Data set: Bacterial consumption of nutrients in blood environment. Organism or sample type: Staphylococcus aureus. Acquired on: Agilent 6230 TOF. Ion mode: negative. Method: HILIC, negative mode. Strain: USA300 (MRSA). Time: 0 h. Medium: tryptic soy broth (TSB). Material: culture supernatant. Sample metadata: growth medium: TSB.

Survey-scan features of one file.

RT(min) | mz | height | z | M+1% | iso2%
6.81 | 373.066 | 2.1e4 | 1 | 18 | -
6.81 | 536.883 | 2.1e4 | - | - | -
6.81 | 672.858 | 1.4e4 | 1 | 20 | -
6.81 | 677.543 | 9.4e3 | - | - | -
6.83 | 293.048 | 3.6e4 | 1 | 13 | 10
6.83 | 115.920 | 1.7e4 | - | - | -
6.83 | 218.937 | 1.1e4 | - | - | -
6.83 | 573.317 | 8.9e3 | - | - | -
6.85 | 102.956 | 3.2e4 | - | - | -
6.85 | 604.870 | 1.6e4 | - | - | -
6.85 | 563.182 | 1.0e4 | 1 | 30 | -
6.85 | 688.832 | 9.7e3 | - | - | -
6.85 | 441.053 | 7.2e3 | - | - | -
6.85 | 526.855 | 6.8e3 | - | - | -
6.85 | 157.011 | 6.5e3 | - | - | -
6.86 | 154.979 | 9.3e3 | - | - | -
6.88 | 505.331 | 1.4e4 | - | - | -
6.88 | 177.066 | 1.2e4 | - | - | -
6.88 | 620.844 | 1.0e4 | - | - | -
6.88 | 197.962 | 7.1e3 | - | - | -
6.90 | 226.067 | 1.1e4 | - | - | -
6.91 | 379.123 | 2.7e4 | - | - | -
6.91 | 136.862 | 1.8e4 | - | - | -
6.91 | 154.975 | 1.1e4 | - | - | -
6.91 | 756.820 | 7.6e3 | - | - | -
6.93 | 363.127 | 5.3e4 | - | - | -
6.93 | 260.123 | 2.2e4 | 1 | 17 | -
6.93 | 359.156 | 7.5e3 | - | - | -
6.95 | 237.983 | 4.3e4 | 1 | 11 | -
6.95 | 132.866 | 4.2e4 | - | - | -
6.95 | 301.150 | 3.3e4 | 1 | 18 | -
6.95 | 142.927 | 1.1e4 | - | - | -
6.95 | 617.275 | 7.8e3 | - | - | -
6.95 | 312.119 | 7.0e3 | - | - | -
6.96 | 400.908 | 2.5e4 | - | - | -
6.96 | 204.970 | 8.0e3 | - | - | -
6.98 | 134.865 | 4.8e4 | - | - | -
6.98 | 243.058 | 4.8e4 | 1 | 12 | -
6.98 | 381.084 | 4.2e4 | 1 | 18 | -
6.98 | 279.070 | 3.2e4 | - | - | -
